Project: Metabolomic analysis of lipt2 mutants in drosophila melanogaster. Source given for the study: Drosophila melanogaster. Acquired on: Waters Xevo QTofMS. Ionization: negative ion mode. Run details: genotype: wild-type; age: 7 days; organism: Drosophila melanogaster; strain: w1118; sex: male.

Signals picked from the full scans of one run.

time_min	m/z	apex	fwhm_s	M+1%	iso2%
4.90	71.013	2.9e1	4	-	-
4.90	116.003	1.8e1	5	-	-
4.91	188.056	1.6e2	4	-	-
4.91	170.835	2.7e1	6	-	-
4.93	142.977	1.6e1	13	-	-
4.98	218.103	2.3e2	4	11	-
5.02	202.989	4.1e1	12	-	-
5.05	112.985	2.4e1	13	-	-
5.09	170.833	2.1e1	7	-	-
5.11	168.839	1.8e1	6	-	-
5.12	96.960	1.6e2	6	-	-
5.14	184.983	5.3e1	9	-	-
5.19	119.036	3.2e1	11	-	-
5.21	217.003	1.1e2	54	-	-
5.21	202.989	3.7e1	6	-	-
5.25	112.989	2.1e1	8	-	-
5.32	611.145	3.1e2	4	30	-
5.35	338.989	7.0e1	8	-	-
5.35	135.029	2.7e1	6	-	-
5.43	688.056	2.0e2	4	-	-
5.43	343.519	5.4e1	5	-	-
5.43	710.035	2.6e1	3	-	-
5.49	350.045	3.8e1	6	-	-
5.50	729.084	1.7e1	6	-	-
5.53	202.987	4.1e1	33	-	-
5.56	188.972	1.7e1	6	-	-
5.57	142.977	1.8e1	14	-	-
5.58	127.001	6.9e1	59	-	-
5.64	587.033	1.7e1	2	-	-
5.65	240.971	1.7e1	9	-	-
5.68	87.010	4.5e1	5	-	-
5.69	191.019	2.6e3	5	7	2
5.69	111.008	4.0e2	6	5	-
5.69	565.048	2.8e2	6	20	-
5.69	173.008	1.2e2	6	-	-
5.69	129.021	3.4e1	4	-	-
5.69	420.997	1.7e1	3	-	-
5.70	87.008	2.8e1	5	-	-
5.72	166.976	5.5e1	4	-	-
5.72	78.960	3.5e1	6	-	-
5.74	169.051	1.6e1	4	-	-
5.81	192.024	2.6e1	4	-	-
5.82	606.075	3.3e2	4	-	-
5.82	628.056	3.0e1	4	-	-
5.82	608.078	2.4e1	4	-	-
5.82	170.835	1.7e1	4	-	-
5.85	142.979	1.7e1	5	-	-
5.92	142.971	1.7e1	3	-	-
6.06	119.035	4.1e1	73	-	-
6.12	142.975	2.3e1	10	-	-
6.17	112.986	3.6e1	52	-	-
6.19	173.008	2.7e1	6	-	-
6.22	202.988	4.8e1	29	-	-
6.31	217.003	1.1e2	41	-	-
6.35	142.975	2.4e1	36	-	-
6.36	156.990	7.6e1	127	-	-
6.58	112.984	2.8e1	7	-	-
6.65	202.987	4.4e1	20	-	-
6.68	217.003	1.2e2	17	-	-
6.71	142.978	1.9e1	13	-	-
6.76	112.987	3.7e1	11	-	-
6.82	426.024	5.6e1	6	11	-
6.83	202.990	4.1e1	10	-	-
6.91	119.035	4.1e1	41	-	-
7.04	142.974	2.5e1	8	-	-
7.08	154.090	1.7e1	8	-	-
7.11	202.988	4.7e1	18	-	-
7.24	119.035	2.9e1	6	-	-
7.25	142.973	2.0e1	8	-	-
7.30	202.988	4.6e1	21	-	-
7.36	119.036	3.6e1	35	-	-
7.38	217.003	1.3e2	55	-	-
7.39	202.986	4.6e1	12	-	-
7.45	112.986	3.9e1	123	-	-
7.55	142.022	2.0e1	20	-	-
7.60	188.974	1.7e1	15	-	-
7.76	156.993	6.3e1	6	-	-
7.85	217.004	1.3e2	57	-	-
7.85	111.080	2.0e1	17	-	-
7.85	173.083	1.6e1	4	-	-
7.92	155.070	4.8e1	20	-	-
7.94	142.976	2.8e1	47	-	-
8.08	119.034	3.4e1	12	-	-
8.10	156.991	8.0e1	105	-	-
8.11	142.020	2.0e1	11	-	-
8.15	579.032	3.3e1	3	-	-
8.18	142.976	3.3e1	3	-	-
8.18	264.952	2.8e1	6	-	-
8.22	157.087	8.4e1	15	18	-
8.27	127.001	8.6e1	181	-	-
8.35	170.087	1.7e1	5	-	-
8.38	238.893	1.8e2	5	-	-
8.38	482.962	8.3e1	10	-	-
8.38	260.875	1.6e1	6	-	-
8.45	142.978	3.2e1	7	-	-
8.48	521.984	1.3e2	5	-	-
8.48	157.089	2.1e1	6	-	-
8.50	142.973	2.2e1	6	-	-
8.57	217.004	1.3e2	17	-	-
8.58	202.988	4.9e1	73	-	-
8.60	141.017	2.6e2	283	-	-
8.60	142.977	2.8e1	6	-	-
8.70	142.018	1.9e1	10	-	-
8.71	142.973	2.4e1	10	-	-
8.76	112.985	3.2e1	7	-	-
8.83	313.213	5.5e1	4	-	-
8.84	603.947	4.4e1	6	-	-
8.85	426.021	1.6e2	7	14	-
8.86	505.987	4.7e3	8	15	4
8.86	506.382	2.2e2	6	-	-
8.86	524.957	3.7e1	8	-	-
8.87	532.432	3.4e1	11	35	-
8.90	543.943	9.2e1	13	-	-
8.92	527.970	1.9e2	9	-	-
8.92	191.018	5.4e1	10	11	-
9.02	618.929	2.8e1	12	-	-
9.04	203.127	5.8e1	5	-	-
9.04	558.906	1.9e1	4	-	-
9.05	744.082	7.6e1	4	-	-
9.20	202.988	4.9e1	46	-	-
9.29	217.003	1.3e2	82	-	-
9.32	156.990	7.5e1	30	-	-
9.40	170.080	2.0e1	6	-	-
9.44	505.999	2.4e1	4	-	-
9.50	505.991	1.8e1	4	-	-
9.51	710.759	2.2e1	5	-	-
9.54	709.779	3.4e1	4	83	-
9.55	135.044	3.5e1	8	-	-
9.64	142.974	2.5e1	27	-	-
9.75	142.017	1.7e1	10	-	-
9.98	119.034	4.2e1	10	-	-
9.99	142.018	1.7e1	5	-	-
10.11	119.036	4.0e1	6	-	-
10.11	142.018	1.7e1	5	-	-
10.30	209.081	3.2e1	5	-	-
10.35	142.021	1.8e1	13	-	-
10.37	202.988	4.5e1	48	-	-
10.49	217.004	1.1e2	51	-	-
10.51	186.110	2.8e1	7	-	-
10.52	186.117	1.9e1	7	-	-
10.54	171.101	2.3e1	6	-	-
10.55	112.985	4.9e1	98	-	-
10.62	142.975	2.8e1	45	-	-
10.69	766.111	7.1e1	5	21	-
10.69	535.586	2.2e1	6	46	-
10.70	535.078	4.4e1	5	23	-
10.73	202.987	3.9e1	20	-	-
10.87	142.021	2.0e1	6	-	-
10.96	212.980	6.3e1	8	-	-
10.97	168.990	8.9e1	6	-	-
11.12	217.003	9.5e1	12	-	-
11.14	142.972	1.8e1	5	-	-
11.17	202.985	3.2e1	12	-	-
11.17	142.016	2.1e1	5	-	-
11.22	239.073	1.7e1	7	-	-
11.24	808.122	5.0e1	3	29	-
11.32	887.410	6.8e1	5	115	-
11.36	159.103	2.3e2	4	-	-
11.36	202.989	3.0e1	8	-	-
11.39	142.019	2.5e1	14	-	-
11.44	217.004	7.1e1	38	-	-
11.54	202.991	2.7e1	11	-	-
11.56	156.990	9.1e1	274	-	-
11.58	142.977	2.7e1	34	-	-
11.68	142.019	2.6e1	16	-	-
11.73	119.035	5.3e1	140	-	-
11.85	156.102	2.5e1	7	-	-
11.85	153.057	2.2e1	5	-	-
11.87	288.183	2.2e1	8	-	-
11.93	217.005	4.9e1	8	-	-
11.94	217.001	4.6e1	4	-	-
11.94	202.987	2.2e1	21	-	-
11.99	128.956	2.0e1	6	-	-
12.01	119.037	4.1e1	10	-	-
12.07	142.022	2.4e1	14	-	-
12.10	142.974	3.0e1	19	-	-
12.19	142.019	2.4e1	11	-	-
12.20	217.002	4.7e1	18	-	-
12.26	128.961	1.8e1	6	-	-
12.27	391.126	3.6e1	4	-	-
12.28	401.150	9.4e1	4	22	-
12.28	415.159	9.2e1	5	22	-
12.28	391.115	3.1e1	6	-	-
12.40	142.017	2.1e1	8	-	-
12.44	142.976	3.3e1	27	-	-
12.48	142.015	2.0e1	4	-	-
12.52	129.093	2.3e1	6	-	-
12.55	142.019	2.3e1	5	-	-
12.58	217.002	2.8e1	12	-	-
12.65	142.018	2.4e1	12	-	-
12.69	226.143	1.4e2	6	-	-
12.70	73.029	5.0e1	5	-	-
12.71	273.052	8.6e1	4	15	-
12.79	435.106	9.9e1	3	-	-
12.80	142.975	3.1e1	44	-	-
12.98	475.208	3.0e1	5	-	-
12.98	383.164	1.9e1	4	-	-
12.99	185.117	1.1e2	4	-	-
13.05	209.082	2.9e1	4	-	-
13.13	267.098	9.1e1	6	-	-
